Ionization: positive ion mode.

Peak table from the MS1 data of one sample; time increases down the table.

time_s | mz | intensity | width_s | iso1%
1026 | 355.271 | 2.7e1 | 5 | -
1026 | 490.438 | 2.4e1 | 4 | -
1026 | 627.654 | 1.8e1 | 4 | -
1026 | 462.851 | 1.6e1 | 10 | -
1026 | 508.481 | 6.2e1 | 6 | -
1026 | 623.624 | 5.8e1 | 8 | -
1026 | 716.680 | 5.2e1 | 4 | -
1026 | 406.329 | 5.1e1 | 8 | -
1026 | 556.555 | 4.6e1 | 5 | -
1026 | 641.561 | 4.4e1 | 3 | -
1026 | 507.458 | 4.0e1 | 10 | -
1026 | 473.366 | 1.6e1 | 3 | -
1027 | 553.535 | 5.7e1 | 6 | -
1027 | 680.696 | 5.5e1 | 4 | -
1027 | 555.547 | 4.8e1 | 4 | -
1027 | 532.479 | 4.5e1 | 5 | -
1027 | 469.918 | 4.1e1 | 6 | -
1027 | 528.551 | 3.8e1 | 4 | -
1027 | 802.771 | 3.5e1 | 7 | -
1027 | 103.956 | 2.7e1 | 23 | -
1027 | 493.449 | 2.1e1 | 10 | -
1027 | 642.577 | 6.2e1 | 4 | -
1027 | 575.523 | 5.7e1 | 6 | -
1027 | 629.562 | 5.3e1 | 8 | -
1027 | 575.404 | 3.4e1 | 4 | -
1027 | 511.503 | 2.7e1 | 7 | -
1027 | 407.322 | 2.2e1 | 5 | -
1027 | 483.451 | 2.0e1 | 5 | -
1027 | 452.413 | 1.7e1 | 5 | -
1027 | 467.430 | 1.6e1 | 2 | -
1027 | 102.126 | 1.5e1 | 7 | -
1028 | 684.629 | 5.8e1 | 4 | -
1028 | 656.592 | 5.7e1 | 5 | -
1028 | 583.591 | 5.2e1 | 14 | -
1028 | 639.646 | 4.4e1 | 7 | -
1028 | 703.677 | 3.1e1 | 5 | -
1028 | 1006.729 | 1.9e1 | 4 | -
1028 | 974.795 | 1.7e1 | 8 | -
1028 | 670.621 | 6.0e1 | 14 | -
1028 | 496.479 | 5.0e1 | 13 | -
1028 | 701.661 | 3.8e1 | 4 | -
1028 | 938.753 | 2.2e1 | 5 | -
1029 | 686.647 | 6.6e1 | 24 | -
1029 | 611.610 | 6.1e1 | 3 | -
1029 | 655.592 | 4.9e1 | 6 | -
1029 | 605.892 | 2.8e1 | 11 | -
1029 | 556.459 | 2.3e1 | 5 | -
1029 | 560.505 | 6.8e1 | 8 | -
1029 | 586.529 | 6.1e1 | 6 | -
1029 | 589.535 | 5.9e1 | 6 | -
1029 | 537.516 | 5.1e1 | 3 | -
1029 | 700.655 | 4.9e1 | 7 | -
1029 | 675.657 | 4.0e1 | 5 | -
1029 | 619.428 | 2.5e1 | 13 | -
1030 | 567.556 | 6.5e1 | 14 | -
1030 | 600.532 | 6.0e1 | 11 | -
1030 | 542.549 | 4.6e1 | 3 | -
1030 | 587.526 | 4.4e1 | 6 | -
1030 | 802.786 | 3.6e1 | 3 | -
1030 | 480.450 | 3.4e1 | 4 | -
1030 | 652.540 | 2.3e1 | 5 | -
1030 | 481.445 | 2.2e1 | 6 | -
1030 | 631.587 | 6.4e1 | 10 | -
1030 | 643.592 | 6.0e1 | 6 | -
1030 | 570.572 | 4.7e1 | 4 | -
1030 | 696.660 | 4.5e1 | 5 | -
1030 | 535.486 | 4.4e1 | 3 | -
1030 | 671.606 | 4.2e1 | 5 | -
1030 | 679.694 | 4.1e1 | 4 | -
1031 | 702.678 | 6.4e1 | 7 | -
1031 | 718.697 | 4.9e1 | 8 | -
1031 | 506.463 | 4.9e1 | 3 | -
1031 | 713.664 | 3.1e1 | 4 | -
1031 | 497.487 | 2.3e1 | 6 | -
1031 | 1110.781 | 1.2e1 | 4 | -
1031 | 534.494 | 6.5e1 | 10 | -
1031 | 666.672 | 6.2e1 | 3 | -
1031 | 510.492 | 6.1e1 | 4 | -
1031 | 629.567 | 5.8e1 | 7 | -
1031 | 663.645 | 5.6e1 | 4 | -
1031 | 597.595 | 5.4e1 | 5 | -
1031 | 520.482 | 5.3e1 | 15 | -
1031 | 572.504 | 5.1e1 | 8 | -
1031 | 541.533 | 4.6e1 | 6 | -
1031 | 482.453 | 4.2e1 | 5 | -
1031 | 533.477 | 3.7e1 | 4 | -
1031 | 752.703 | 2.6e1 | 6 | -
1031 | 764.746 | 1.7e1 | 3 | -
1032 | 591.559 | 6.7e1 | 2 | -
1032 | 555.561 | 5.0e1 | 5 | -
1032 | 532.469 | 4.8e1 | 5 | -
1032 | 494.460 | 4.7e1 | 14 | -
1032 | 654.575 | 4.3e1 | 4 | -
1032 | 657.586 | 4.3e1 | 6 | -
1032 | 725.688 | 2.5e1 | 3 | -
1032 | 733.717 | 2.5e1 | 4 | -
1032 | 585.487 | 2.4e1 | 3 | -
1032 | 748.730 | 2.1e1 | 6 | -
1032 | 923.790 | 1.2e1 | 4 | -
1032 | 712.656 | 4.8e1 | 11 | -
